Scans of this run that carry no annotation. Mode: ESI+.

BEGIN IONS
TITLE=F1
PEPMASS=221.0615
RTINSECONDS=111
221.0591 100
186.0851 30
131.0615 11
116.1271 8
177.9877 7
186.0611 7
178.1147 7
180.9402 7
159.0804 7
214.9242 7
131.0017 6
END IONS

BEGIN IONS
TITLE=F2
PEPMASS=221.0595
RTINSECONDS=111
221.0601 100
186.0911 48
121.0340 8
195.0171 7
150.9473 6
193.0439 6
194.0108 6
167.0262 6
188.1270 6
185.0637 5
172.1201 5
195.1243 5
185.0879 4
200.0902 4
END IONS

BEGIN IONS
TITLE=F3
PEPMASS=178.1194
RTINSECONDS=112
178.1228 100
119.0494 27
149.0113 17
167.0206 12
84.9605 8
158.0066 5
131.0055 5
150.0195 4
118.9838 4
117.9275 3
84.0869 2
169.0271 2
END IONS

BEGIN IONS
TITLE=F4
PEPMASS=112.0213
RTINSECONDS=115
93.0207 100
84.0191 41
102.0241 34
99.0209 33
88.9523 26
97.0097 23
85.0654 21
END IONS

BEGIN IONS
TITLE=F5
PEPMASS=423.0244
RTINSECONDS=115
149.0093 100
167.0225 92
386.0205 73
377.0105 55
130.9981 41
247.9340 40
293.9322 27
329.9585 27
147.1103 26
210.9147 26
256.9615 25
297.9864 24
376.7373 24
144.0039 23
END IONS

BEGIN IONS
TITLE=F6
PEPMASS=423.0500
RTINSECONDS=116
149.0110 100
167.0251 80
377.0114 69
131.0006 49
241.9500 37
167.9957 32
265.9438 32
137.0125 27
288.9943 27
379.1664 27
386.1742 25
134.9944 23
280.9242 23
361.0168 23
END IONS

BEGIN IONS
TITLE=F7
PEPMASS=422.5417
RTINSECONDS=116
377.0200 100
149.0127 67
167.0248 51
131.0008 24
196.0456 19
343.2737 16
188.9864 15
210.9159 15
200.0015 14
152.9782 13
379.1925 13
397.0250 13
402.1575 13
258.0052 12
END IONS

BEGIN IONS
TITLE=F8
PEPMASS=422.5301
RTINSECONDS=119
149.0129 100
377.0156 86
386.0114 72
131.0011 66
247.9368 53
376.7723 50
167.0215 45
376.6956 45
112.9907 32
374.8932 27
379.0117 25
98.9659 23
134.9852 23
265.9477 23
END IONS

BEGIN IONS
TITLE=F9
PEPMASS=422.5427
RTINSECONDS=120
149.0124 100
377.0113 78
167.0234 58
131.0020 45
245.9382 22
336.9486 22
168.0287 20
289.9144 20
331.9531 19
377.2740 18
377.9622 18
200.9154 17
230.0247 17
190.9839 16
END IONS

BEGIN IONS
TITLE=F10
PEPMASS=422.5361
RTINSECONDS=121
377.0200 100
131.0006 32
386.0262 28
149.0137 27
398.0315 17
157.9718 15
167.0222 13
112.9911 12
376.7069 12
380.9674 12
288.9300 11
117.0951 11
229.9168 11
397.9760 11
END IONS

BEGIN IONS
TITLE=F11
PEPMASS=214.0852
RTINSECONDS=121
214.0867 100
212.0715 15
186.0572 9
84.9596 7
95.0513 7
149.0130 7
187.0588 7
86.9752 7
186.0938 6
201.0048 6
188.0585 5
184.0681 4
END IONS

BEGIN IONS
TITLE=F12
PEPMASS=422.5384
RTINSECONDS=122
167.0248 100
377.0209 87
131.0000 75
149.0116 72
290.9286 57
245.9323 39
377.2526 37
376.9872 34
373.9588 33
192.1825 30
74.9754 29
112.9894 29
351.9492 29
171.9541 27
END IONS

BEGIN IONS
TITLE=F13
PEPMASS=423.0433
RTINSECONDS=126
377.0189 100
149.0121 96
167.0234 61
131.0052 40
245.9410 30
182.9686 26
212.9167 26
355.9593 23
386.0257 23
247.9335 23
393.9723 22
202.9777 20
130.9833 20
185.9510 19
END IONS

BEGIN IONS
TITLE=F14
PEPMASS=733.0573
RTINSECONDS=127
622.0341 100
377.0123 30
644.0153 28
149.0142 27
623.0331 20
386.0232 15
112.9940 13
115.0374 12
540.0054 11
247.9288 10
640.9993 9
650.0226 8
475.9900 8
698.0042 8
END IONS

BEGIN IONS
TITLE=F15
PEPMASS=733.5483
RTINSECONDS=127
622.0342 100
644.0145 79
131.0031 64
377.0150 40
386.0175 35
149.0124 33
623.0330 30
112.9891 19
167.0254 19
540.0096 17
641.0152 16
376.7708 14
115.0372 14
602.0121 14
END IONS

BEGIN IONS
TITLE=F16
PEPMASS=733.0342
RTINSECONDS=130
622.0297 100
377.0183 75
644.0133 28
623.0289 23
149.0098 19
131.0025 16
602.0244 13
582.0111 10
477.9995 9
374.9026 8
379.4675 7
464.8902 7
376.7414 6
535.7656 6
END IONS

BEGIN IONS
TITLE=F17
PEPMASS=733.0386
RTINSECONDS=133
622.0292 100
644.0099 44
377.0166 35
149.0127 25
131.0018 18
602.0283 17
397.0313 12
540.0023 11
641.0048 11
125.9905 11
648.1698 9
650.5124 8
425.0196 8
539.9744 8
END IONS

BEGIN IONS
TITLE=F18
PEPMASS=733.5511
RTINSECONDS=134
622.0275 100
377.0159 45
644.0132 32
602.0311 22
149.0112 20
623.0302 17
386.0140 16
167.0248 15
131.0015 14
423.0367 11
649.9977 9
353.9650 9
378.0240 9
413.9763 9
END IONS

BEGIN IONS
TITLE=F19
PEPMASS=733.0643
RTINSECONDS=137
622.0286 100
377.0161 60
149.0127 42
602.0172 33
131.0007 28
623.0347 26
644.0217 16
641.0180 13
386.0186 8
376.7576 8
393.9666 8
378.0288 7
459.9828 7
582.0263 6
END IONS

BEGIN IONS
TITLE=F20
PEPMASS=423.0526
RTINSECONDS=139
149.0173 100
167.0238 74
131.0022 64
386.0201 54
377.0148 54
265.0623 46
245.9338 41
247.9323 41
289.9534 35
352.9473 34
194.9433 33
331.2114 33
335.9896 30
386.3337 30
END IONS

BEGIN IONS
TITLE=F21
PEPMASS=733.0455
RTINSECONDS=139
622.0281 100
377.0166 70
602.0190 37
149.0115 35
131.0025 29
623.0330 25
644.0147 24
641.0036 12
540.0045 10
425.9810 8
624.0302 8
397.0287 8
603.0277 8
582.0226 7
END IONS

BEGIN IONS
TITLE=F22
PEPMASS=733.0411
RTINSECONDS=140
622.0269 100
377.0194 60
644.0066 33
386.0241 25
149.0148 18
130.9998 17
641.0032 17
602.0145 15
167.0199 15
540.0233 14
376.6808 8
389.8329 8
204.9748 8
397.0627 7
END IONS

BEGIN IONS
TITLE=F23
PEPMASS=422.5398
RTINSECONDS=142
149.0112 100
377.0170 92
167.0229 82
245.9349 54
112.9904 48
131.0014 35
376.7100 33
161.9694 30
351.9531 30
385.7946 28
386.0097 24
397.0342 24
185.9457 22
267.9350 21
END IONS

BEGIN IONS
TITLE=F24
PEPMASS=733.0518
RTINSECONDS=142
622.0273 100
377.0235 47
149.0124 25
644.0103 25
131.0002 19
623.0120 13
602.0217 12
551.9570 7
540.0032 7
223.0507 7
246.9190 6
624.0513 6
287.9330 6
377.7532 6
END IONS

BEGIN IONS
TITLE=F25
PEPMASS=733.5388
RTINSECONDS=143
622.0268 100
377.0181 42
644.0175 34
149.0151 28
131.0019 17
640.9988 16
167.0205 14
602.0255 12
623.0290 11
386.0170 10
223.0502 9
475.9877 9
376.9659 8
697.9902 8
END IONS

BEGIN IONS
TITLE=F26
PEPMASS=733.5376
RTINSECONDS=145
622.0320 100
377.0163 23
149.0127 22
131.0007 16
644.0132 15
641.0049 13
167.0220 13
602.0285 13
623.0292 11
397.0262 8
376.7532 7
697.9848 7
423.0411 7
253.2031 6
END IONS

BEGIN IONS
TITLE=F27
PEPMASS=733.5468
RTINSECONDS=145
622.0305 100
377.0214 78
149.0118 50
644.0082 35
623.0312 26
602.0242 22
131.0041 18
386.0166 14
539.9973 12
641.0055 12
450.4783 11
167.0259 10
650.0180 10
112.9856 9
END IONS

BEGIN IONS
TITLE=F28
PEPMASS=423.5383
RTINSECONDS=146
149.0106 100
131.0016 59
167.0192 39
377.0178 39
351.9504 27
267.9394 25
247.9295 22
276.7694 21
378.9744 21
299.1945 20
318.9887 20
293.9743 19
368.1666 19
246.9221 18
END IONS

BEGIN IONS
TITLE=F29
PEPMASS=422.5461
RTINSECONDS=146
377.0168 100
131.0019 95
167.0263 74
149.0115 66
287.9435 35
116.9846 35
245.9361 31
386.0180 30
372.9630 27
276.9911 22
376.4497 22
415.9595 19
376.9828 19
112.9910 18
END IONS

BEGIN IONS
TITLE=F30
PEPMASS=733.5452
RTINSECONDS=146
622.0250 100
377.0135 48
130.9987 32
149.0119 31
644.0186 19
115.0353 16
623.0424 14
602.0228 10
167.0157 9
521.9952 8
397.0436 8
389.9091 8
645.0131 8
558.0066 8
END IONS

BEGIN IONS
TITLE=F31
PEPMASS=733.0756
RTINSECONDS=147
622.0298 100
377.0158 40
644.0101 29
131.0009 28
149.0099 23
167.0231 13
623.0229 12
602.0233 12
245.9368 9
584.9400 8
148.8962 7
315.9895 7
386.0157 7
376.7637 6
END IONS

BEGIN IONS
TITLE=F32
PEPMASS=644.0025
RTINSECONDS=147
644.0089 100
619.3348 9
195.9646 8
582.0192 8
396.9247 7
475.4857 6
602.0099 6
641.0019 6
540.0078 6
603.0405 6
526.8804 6
90.9755 5
261.9048 5
306.9740 5
END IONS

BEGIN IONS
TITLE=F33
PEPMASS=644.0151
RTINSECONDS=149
644.0103 100
641.0092 12
385.0567 8
537.8958 8
546.0708 7
580.8439 7
268.0431 7
458.8050 6
271.9309 6
600.6536 5
505.0596 5
515.9761 5
640.3223 5
264.1584 5
END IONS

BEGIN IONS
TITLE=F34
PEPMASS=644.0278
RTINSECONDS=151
289.9748 100
399.0687 97
211.0360 95
508.5443 95
379.9646 89
243.9388 82
563.7352 79
175.0314 76
402.1329 74
298.9362 71
598.4895 71
425.8365 68
428.8174 68
333.0678 66
END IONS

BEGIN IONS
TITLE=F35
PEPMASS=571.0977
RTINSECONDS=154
301.0727 100
293.0138 15
302.0750 15
303.0685 6
279.0912 5
363.0105 4
294.0177 3
END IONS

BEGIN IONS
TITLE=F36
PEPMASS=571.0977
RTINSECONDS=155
301.0722 100
293.0137 20
302.0742 16
303.0729 6
END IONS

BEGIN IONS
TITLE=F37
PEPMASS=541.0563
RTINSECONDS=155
271.0320 100
156.0114 56
272.0341 13
273.0290 9
157.0141 5
END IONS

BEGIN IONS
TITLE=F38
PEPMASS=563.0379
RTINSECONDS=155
293.0140 100
271.0323 25
294.0146 19
363.0098 16
156.0126 12
345.0014 12
279.0930 12
295.0114 9
311.0256 6
290.0105 4
END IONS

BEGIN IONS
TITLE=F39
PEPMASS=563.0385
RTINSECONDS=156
293.0144 100
156.0110 14
294.0149 14
271.0335 13
295.0120 9
363.0074 8
345.0008 7
311.0235 5
279.0912 4
272.0374 3
END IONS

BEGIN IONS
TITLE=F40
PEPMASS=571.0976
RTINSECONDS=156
301.0733 100
293.0140 15
302.0770 14
295.0119 3
294.0132 3
END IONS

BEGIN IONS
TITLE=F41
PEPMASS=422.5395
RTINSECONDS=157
131.0016 100
377.0149 88
149.0122 75
167.0250 57
225.9288 23
363.1599 22
386.0253 22
376.4594 17
331.9537 17
378.0196 15
413.9724 15
311.9431 15
373.9642 14
152.0039 13
END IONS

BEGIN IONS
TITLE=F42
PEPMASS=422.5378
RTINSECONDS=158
149.0131 100
377.0156 64
167.0211 55
131.0020 46
246.9782 39
245.9316 34
397.0415 34
122.1085 31
387.0172 30
288.9263 29
405.0254 29
136.9478 28
267.9501 26
352.9411 26
END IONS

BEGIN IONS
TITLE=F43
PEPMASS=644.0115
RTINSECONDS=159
644.0134 100
393.9698 15
622.0461 13
567.7552 12
615.4120 12
365.9449 11
428.1912 11
602.0314 11
202.9664 9
422.9627 9
564.3256 9
626.9896 9
561.0278 9
335.1889 9
END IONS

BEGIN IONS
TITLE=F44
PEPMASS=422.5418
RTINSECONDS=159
167.0220 100
149.0116 86
377.0154 73
131.0021 64
247.9268 30
292.9210 24
386.0189 24
393.9675 24
395.9648 23
355.9656 21
152.9568 20
74.9758 18
307.9924 18
328.0022 18
END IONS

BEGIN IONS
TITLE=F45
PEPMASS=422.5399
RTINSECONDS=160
377.0180 100
131.0005 57
149.0117 35
386.0207 33
167.0207 25
376.7172 24
112.9910 20
274.9371 20
373.9648 19
380.3624 19
338.0013 18
247.9371 17
383.9131 16
288.0031 16
END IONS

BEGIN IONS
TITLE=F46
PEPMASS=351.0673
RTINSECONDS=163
173.0951 100
351.0696 57
205.0874 12
308.9937 8
298.9994 8
174.0982 8
349.1798 8
260.9836 7
216.9803 7
328.7851 7
117.0527 6
171.1421 6
277.1520 6
325.1375 5
END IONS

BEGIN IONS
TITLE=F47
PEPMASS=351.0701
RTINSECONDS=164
351.0676 100
173.0951 53
187.0300 12
330.9995 12
185.0022 7
290.1751 7
192.9770 6
212.9300 6
231.0547 6
295.0299 6
230.9374 6
174.0955 5
199.1660 5
333.2870 5
END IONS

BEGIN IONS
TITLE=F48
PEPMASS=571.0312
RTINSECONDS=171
285.0208 100
156.0116 57
287.0185 36
286.0239 11
157.0141 5
288.0202 4
END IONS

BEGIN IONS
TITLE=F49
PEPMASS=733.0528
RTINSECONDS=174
622.0253 100
149.0142 25
377.0164 21
386.0212 16
623.0331 16
131.0010 15
644.0158 15
602.0225 14
227.9251 9
641.0171 8
539.9943 7
476.0015 7
621.7461 7
645.0157 7
END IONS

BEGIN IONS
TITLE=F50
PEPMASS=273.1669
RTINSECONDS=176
273.1696 100
271.1573 14
191.0989 11
209.1105 10
157.0068 8
199.9966 8
97.0674 7
268.0612 6
256.1431 5
192.9087 5
165.9885 5
207.0578 5
133.0957 4
156.0100 4
END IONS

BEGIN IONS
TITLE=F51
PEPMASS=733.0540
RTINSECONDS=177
622.0288 100
623.0312 39
149.0096 32
377.0221 32
131.0021 32
167.0252 32
386.0247 28
539.9963 23
602.0184 19
522.0016 18
291.9367 14
477.9890 13
193.9487 12
435.9819 12
END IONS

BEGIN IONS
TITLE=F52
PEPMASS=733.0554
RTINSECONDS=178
622.0284 100
377.0203 52
149.0105 34
602.0214 30
644.0149 26
131.0024 17
247.9361 10
623.0488 9
415.9670 7
603.0200 7
640.9926 7
501.9977 7
656.1335 7
404.9366 7
END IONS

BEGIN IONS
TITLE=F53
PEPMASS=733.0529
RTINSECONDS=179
377.0176 100
622.0286 97
644.0150 42
131.0019 38
149.0134 21
602.0295 19
623.0204 14
167.0282 14
540.0141 14
386.0148 13
556.9906 11
477.9979 11
677.9841 11
501.9865 11
END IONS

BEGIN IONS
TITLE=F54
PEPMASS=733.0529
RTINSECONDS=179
622.0248 100
377.0164 35
644.0127 26
149.0118 18
130.9997 16
539.9993 13
167.0182 13
397.0338 10
602.0181 9
288.9264 8
375.7043 7
519.0108 7
247.9365 7
248.7977 7
END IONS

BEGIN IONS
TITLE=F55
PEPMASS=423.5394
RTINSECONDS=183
377.0205 100
167.0208 95
149.0125 69
131.0012 54
386.0064 49
246.9303 43
378.0175 31
229.9174 28
377.1927 26
256.1341 23
245.9302 22
349.9587 22
157.9662 20
269.9359 20
END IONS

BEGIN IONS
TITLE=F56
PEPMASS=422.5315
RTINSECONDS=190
149.0101 100
131.0021 86
167.0229 71
377.0196 67
386.0241 33
119.0007 24
265.9774 20
185.9497 14
243.9083 14
249.9262 14
375.9695 14
245.9332 13
290.9238 13
315.3659 13
END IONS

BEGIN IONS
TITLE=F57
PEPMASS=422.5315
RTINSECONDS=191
167.0226 100
377.0182 91
131.0010 78
149.0096 74
247.9296 26
210.9173 19
245.9315 15
262.9527 15
374.2218 15
312.9493 14
125.9872 13
228.9718 13
243.9535 13
270.9762 13
END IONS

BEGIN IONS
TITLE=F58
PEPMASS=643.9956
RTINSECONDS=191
602.0247 100
641.0029 79
641.5012 64
299.0719 61
348.9359 57
169.0212 52
225.9267 46
642.0304 46
527.6627 45
580.9681 45
631.5040 45
373.9734 43
502.9386 43
388.8893 41
END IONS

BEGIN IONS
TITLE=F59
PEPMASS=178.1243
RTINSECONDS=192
178.1228 100
167.0248 21
149.0128 19
119.0485 13
116.9746 6
91.0543 6
156.0073 6
118.9931 4
153.0154 4
END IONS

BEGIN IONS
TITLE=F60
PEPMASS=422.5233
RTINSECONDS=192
377.0171 100
149.0118 89
167.0201 74
131.0029 58
247.9319 38
386.0179 37
376.8178 27
231.9271 24
265.9436 21
325.1608 21
287.9486 19
377.9739 17
236.0046 17
310.7451 17
END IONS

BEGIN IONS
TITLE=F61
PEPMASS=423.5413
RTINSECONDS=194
377.0202 100
167.0240 81
149.0140 67
290.9924 35
130.9980 29
331.9526 26
296.1813 23
249.0260 21
313.1976 20
383.4649 20
340.2112 20
237.0170 19
243.9328 19
351.9607 19
END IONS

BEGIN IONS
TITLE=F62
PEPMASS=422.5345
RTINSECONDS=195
377.0210 100
131.0010 43
167.0206 23
331.9543 22
149.0133 21
397.0274 18
289.9393 17
317.9981 15
376.7063 15
223.0515 14
185.0320 11
245.9370 11
393.9752 10
245.9947 10
END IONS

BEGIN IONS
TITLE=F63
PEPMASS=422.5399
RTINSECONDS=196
377.0168 100
149.0120 95
247.9238 37
397.0284 37
351.9611 32
167.0211 26
376.7543 26
420.2196 23
328.0026 20
398.1783 20
316.9361 18
332.0802 18
340.0500 18
378.0065 17
END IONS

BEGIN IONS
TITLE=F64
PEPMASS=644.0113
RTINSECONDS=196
644.0092 100
641.3278 10
349.3708 10
439.8257 10
639.9992 10
508.3586 9
362.8429 8
384.8947 8
622.0356 8
256.0197 8
204.9261 7
289.9502 7
588.8206 7
390.3304 7
END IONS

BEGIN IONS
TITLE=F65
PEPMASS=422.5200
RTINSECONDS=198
149.0123 100
167.0253 82
377.0167 60
386.0245 39
131.0046 32
225.9386 24
246.9151 20
415.9743 20
331.9513 17
397.0401 16
288.9324 16
269.9401 15
353.9553 15
376.7084 15
END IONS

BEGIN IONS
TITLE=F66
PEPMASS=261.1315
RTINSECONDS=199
261.1286 100
131.0014 46
149.0117 28
224.0519 15
202.9969 13
186.9851 13
215.1341 11
156.9985 8
120.0062 8
225.1352 8
204.0627 7
239.0410 7
184.9852 6
204.9982 6
END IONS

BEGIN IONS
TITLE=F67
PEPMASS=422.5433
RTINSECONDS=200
131.0020 100
377.0176 88
149.0128 82
393.9703 45
386.0049 22
167.0215 21
289.9438 21
150.0190 18
399.9829 17
252.9211 17
330.0696 16
373.9751 15
151.0092 14
285.9922 14
END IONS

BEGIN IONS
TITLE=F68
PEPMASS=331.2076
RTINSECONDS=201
331.2091 100
329.1845 10
210.0719 8
309.0941 6
171.0093 6
89.0588 6
297.9239 6
218.0351 5
324.9051 5
220.9084 5
254.1134 5
312.1297 5
142.0154 4
199.7944 4
END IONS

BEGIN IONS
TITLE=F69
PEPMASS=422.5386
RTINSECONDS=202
377.0143 100
167.0222 65
131.0000 58
149.0130 35
397.0251 28
386.0314 27
331.9491 17
327.3997 16
354.8433 14
382.6868 13
259.9177 13
100.9911 12
150.0122 12
252.9362 12
END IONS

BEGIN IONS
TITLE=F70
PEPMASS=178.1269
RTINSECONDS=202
119.0496 100
167.0252 78
131.0020 43
149.0070 37
135.1091 33
131.0468 29
91.0533 28
176.0236 24
167.1044 21
79.0523 15
94.8975 14
END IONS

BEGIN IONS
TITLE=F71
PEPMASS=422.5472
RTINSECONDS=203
377.0163 100
149.0112 50
247.9374 37
130.9988 36
167.0227 35
397.0328 27
386.0131 24
290.9338 23
216.9404 18
243.9408 17
361.2152 17
328.9187 16
377.2448 15
212.1371 14
END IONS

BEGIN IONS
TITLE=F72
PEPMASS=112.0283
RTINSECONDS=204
93.0205 100
99.0203 88
112.0287 84
75.0101 26
84.0144 21
90.0165 20
103.0242 13
82.9821 10
100.0246 9
105.9971 9
102.0170 9
93.1209 8
86.9617 7
98.9735 7
END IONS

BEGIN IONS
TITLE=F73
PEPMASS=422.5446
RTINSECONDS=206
131.0024 100
377.0208 84
149.0128 62
247.9333 57
269.9326 44
167.0207 42
185.0381 39
386.0353 35
349.9595 34
246.9221 29
376.7193 29
415.9788 29
377.7317 28
376.8473 27
END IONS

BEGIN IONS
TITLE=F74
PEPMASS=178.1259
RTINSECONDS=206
178.1222 100
119.0482 20
130.9997 13
143.0371 11
149.0148 11
91.0529 7
149.0728 7
130.9807 7
169.0204 7
159.9712 6
155.0322 6
101.0581 6
148.9798 4
123.0931 4
END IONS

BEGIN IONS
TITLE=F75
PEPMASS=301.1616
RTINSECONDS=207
301.1603 100
276.9426 21
150.9461 11
206.9308 10
257.9988 10
283.1797 9
182.9256 8
290.8867 8
281.0724 7
197.1082 7
133.0993 6
235.9706 6
226.0005 6
266.7176 6
END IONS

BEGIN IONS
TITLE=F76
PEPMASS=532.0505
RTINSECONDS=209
385.0505 100
485.5302 54
367.0394 25
231.9980 16
425.0013 15
387.0442 15
230.0483 12
400.9852 11
470.0876 11
287.9251 11
441.0822 11
303.8776 9
306.0563 9
450.0056 9
END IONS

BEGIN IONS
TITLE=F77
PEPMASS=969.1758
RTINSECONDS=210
659.1000 100
385.0494 64
660.1010 39
355.0474 25
367.0428 24
311.0766 12
386.0525 12
661.1066 12
513.0635 11
333.0655 11
370.0255 7
514.0740 6
387.0421 6
349.0371 5
END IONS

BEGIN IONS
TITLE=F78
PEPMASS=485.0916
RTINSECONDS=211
311.0793 100
385.0487 85
156.0747 18
386.0506 18
367.0382 16
245.1042 14
156.0119 13
330.0521 13
312.0876 12
370.0229 11
369.0251 10
218.0249 9
403.0657 8
108.0465 8
END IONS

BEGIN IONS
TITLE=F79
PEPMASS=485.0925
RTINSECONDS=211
311.0810 100
385.0480 66
173.0774 18
370.0278 17
156.0764 16
441.0823 10
386.0520 10
352.0241 9
389.0463 8
231.9924 8
329.2723 8
312.0810 7
155.0682 7
289.0664 7
END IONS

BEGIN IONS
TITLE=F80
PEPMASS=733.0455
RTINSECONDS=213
622.0273 100
377.0219 55
149.0154 29
386.0228 24
623.0261 20
167.0230 20
494.0129 16
642.0115 15
235.0702 14
311.0771 13
223.0602 12
397.0265 12
477.9971 11
644.0192 11
END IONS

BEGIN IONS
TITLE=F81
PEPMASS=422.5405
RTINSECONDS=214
377.0169 100
131.0029 59
167.0220 44
397.0258 36
149.0125 25
329.0287 25
156.0113 20
393.9719 19
386.0212 17
376.7057 17
274.9281 13
245.9390 12
306.7082 12
189.9679 11
END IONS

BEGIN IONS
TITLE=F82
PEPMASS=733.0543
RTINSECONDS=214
622.0269 100
377.0165 49
644.0212 45
167.0234 21
130.9978 18
540.0112 14
203.0388 13
360.9465 13
602.0117 13
277.0804 13
497.0009 13
112.9941 12
300.0918 11
341.7430 11
END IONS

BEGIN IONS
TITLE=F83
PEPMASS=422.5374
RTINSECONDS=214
377.0180 100
149.0112 82
131.0010 52
167.0208 39
397.0302 22
185.0327 20
352.0439 17
386.0200 17
168.0249 16
249.9263 16
376.6785 15
212.9147 14
194.0280 14
379.3149 14
END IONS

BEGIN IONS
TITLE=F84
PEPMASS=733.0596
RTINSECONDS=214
622.0342 100
644.0107 62
377.0167 45
112.9919 23
423.0434 22
641.0050 15
391.9847 15
602.0488 15
149.0102 14
156.0130 14
261.8976 14
393.9743 14
389.3769 13
715.2125 12
END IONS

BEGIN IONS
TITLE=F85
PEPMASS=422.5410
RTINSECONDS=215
377.0151 100
131.0011 65
386.0191 34
247.9368 34
149.0140 33
354.6715 20
412.0332 17
119.0017 16
112.9877 16
229.9206 16
362.1370 16
167.0237 15
415.9707 14
165.0353 14
END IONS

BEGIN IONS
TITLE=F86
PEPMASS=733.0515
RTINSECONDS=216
622.0269 100
644.0135 58
602.0207 53
377.0157 47
386.0157 22
167.0256 18
643.9689 15
376.3294 14
423.0578 13
226.9367 12
641.5052 12
260.9604 12
393.9519 12
519.0222 12
END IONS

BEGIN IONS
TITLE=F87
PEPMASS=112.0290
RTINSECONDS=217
93.0197 100
112.0266 65
99.0194 35
84.0170 25
90.0159 18
98.0154 12
100.9948 12
106.0134 9
103.0147 9
81.0120 8
102.8819 5
END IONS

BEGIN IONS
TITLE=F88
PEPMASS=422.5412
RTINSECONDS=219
167.0235 100
377.0158 82
131.0031 74
397.0278 44
149.0134 41
112.9917 39
241.9460 33
177.0054 31
204.9718 31
247.9303 27
270.9872 26
213.2029 25
227.9280 23
212.9159 21
END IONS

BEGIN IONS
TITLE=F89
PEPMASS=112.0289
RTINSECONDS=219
112.0281 100
93.0196 97
99.0201 70
102.0261 16
84.0142 15
89.0021 10
107.0150 9
106.0293 7
100.9896 7
96.0051 6
86.9755 5
END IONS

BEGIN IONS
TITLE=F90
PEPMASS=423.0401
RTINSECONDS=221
149.0134 100
377.0198 98
130.9998 91
167.0212 71
274.9331 51
112.9917 46
354.9410 41
376.7537 38
376.8683 38
144.1918 33
397.0333 27
254.9145 26
243.9346 24
289.6953 24
END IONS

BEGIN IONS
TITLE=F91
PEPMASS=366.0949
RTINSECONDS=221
366.0943 100
343.0991 11
257.1422 10
208.9379 9
290.8557 9
95.0881 8
285.0664 8
288.1105 8
346.1822 8
148.8984 8
230.0524 8
294.0403 7
200.0943 7
274.0601 7
END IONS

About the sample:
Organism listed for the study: Homo sapiens
Acquired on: maXis
Study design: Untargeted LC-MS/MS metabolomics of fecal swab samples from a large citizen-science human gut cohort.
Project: AmericanGut3K dataset
MassIVE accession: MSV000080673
